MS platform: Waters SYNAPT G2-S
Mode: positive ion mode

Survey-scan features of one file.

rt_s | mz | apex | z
501 | 669.4025 | 1.0e4 | -
505 | 651.4084 | 4.4e5 | 2
505 | 534.3359 | 3.3e5 | -
505 | 673.4219 | 3.0e5 | 2
505 | 512.3230 | 2.9e5 | -
505 | 768.4827 | 1.4e5 | 2
505 | 790.4949 | 1.0e5 | 2
505 | 648.9302 | 9.9e4 | 2
505 | 534.6592 | 8.4e4 | 3
505 | 670.9438 | 8.1e4 | -
505 | 519.9842 | 7.6e4 | -
505 | 812.5085 | 6.5e4 | 2
505 | 542.3220 | 6.2e4 | -
505 | 549.6696 | 5.7e4 | -
505 | 662.4307 | 4.9e4 | -
505 | 618.4047 | 4.9e4 | -
505 | 612.7081 | 4.6e4 | 3
505 | 627.3838 | 4.5e4 | 3
505 | 788.0158 | 3.2e4 | -
505 | 642.0589 | 3.0e4 | 3
505 | 779.5034 | 2.6e4 | -
505 | 638.3848 | 2.4e4 | -
505 | 682.4110 | 2.3e4 | -
505 | 189.1486 | 2.2e4 | -
505 | 653.4068 | 2.2e4 | 1
505 | 683.4178 | 2.0e4 | -
505 | 810.0293 | 1.9e4 | 2
505 | 611.0543 | 1.5e4 | -
505 | 230.1499 | 1.3e4 | -
505 | 303.1965 | 1.2e4 | -
505 | 274.1758 | 1.2e4 | -
505 | 296.1890 | 9.0e3 | -
510 | 607.3825 | 4.7e5 | 2
510 | 629.3958 | 3.4e5 | 2
510 | 724.4561 | 2.8e5 | 2
510 | 746.4688 | 1.8e5 | 2
510 | 604.9047 | 1.1e5 | -
510 | 568.6819 | 6.8e4 | 3
510 | 583.3577 | 6.4e4 | 3
510 | 743.9907 | 5.8e4 | -
510 | 598.0318 | 4.5e4 | 3
510 | 735.4766 | 3.7e4 | -
510 | 766.5039 | 3.6e4 | -
510 | 661.4055 | 2.7e4 | 3
510 | 829.5106 | 2.0e4 | -
510 | 676.0834 | 1.8e4 | -
510 | 733.4943 | 1.7e4 | -
510 | 281.1839 | 1.6e4 | -
510 | 698.4375 | 1.5e4 | -
510 | 252.1629 | 1.3e4 | -
510 | 208.1368 | 1.1e4 | -
510 | 332.2173 | 9.6e3 | -
510 | 617.4092 | 8.8e3 | -
510 | 325.2103 | 8.6e3 | -
514 | 563.3567 | 4.1e5 | -
514 | 680.4297 | 4.1e5 | 2
514 | 585.3699 | 4.0e5 | 1
514 | 702.4429 | 3.0e5 | 2
514 | 797.5028 | 1.3e5 | 2
514 | 677.9514 | 1.1e5 | 2
514 | 819.5161 | 9.0e4 | 2
514 | 539.3317 | 8.2e4 | 3
514 | 554.0068 | 7.5e4 | 3
514 | 841.5288 | 6.8e4 | 2
514 | 669.4376 | 6.7e4 | -
514 | 688.4192 | 6.7e4 | 1
514 | 691.4511 | 5.5e4 | -
514 | 617.3792 | 4.9e4 | 3
514 | 632.0549 | 4.0e4 | 3
514 | 646.7303 | 3.2e4 | 3
514 | 785.4864 | 2.4e4 | -
514 | 741.4589 | 2.4e4 | 1
514 | 808.5269 | 2.0e4 | -
514 | 594.3596 | 2.0e4 | -
514 | 639.3934 | 1.9e4 | -
514 | 615.7263 | 1.8e4 | -
514 | 259.1707 | 1.7e4 | -
514 | 821.5430 | 1.6e4 | -
514 | 595.3664 | 1.4e4 | -
514 | 710.1074 | 1.2e4 | -
519 | 636.4036 | 5.0e5 | 2
519 | 658.4166 | 3.6e5 | 2
519 | 541.3440 | 2.8e5 | -
519 | 753.4767 | 2.3e5 | 2
519 | 775.4902 | 1.4e5 | 2
519 | 633.9255 | 1.2e5 | -
519 | 588.0290 | 7.2e4 | 3
519 | 647.4246 | 5.6e4 | -
519 | 602.7041 | 5.2e4 | 3
519 | 773.0110 | 5.0e4 | -
519 | 145.1225 | 3.5e4 | -
519 | 645.3939 | 3.4e4 | -
519 | 764.4997 | 3.3e4 | -
519 | 755.4752 | 3.0e4 | -
519 | 666.0779 | 2.7e4 | -
519 | 664.4225 | 2.5e4 | -
519 | 680.7543 | 1.8e4 | 3
519 | 601.0503 | 1.7e4 | -
519 | 695.7630 | 1.4e4 | 3
519 | 621.3831 | 1.4e4 | -
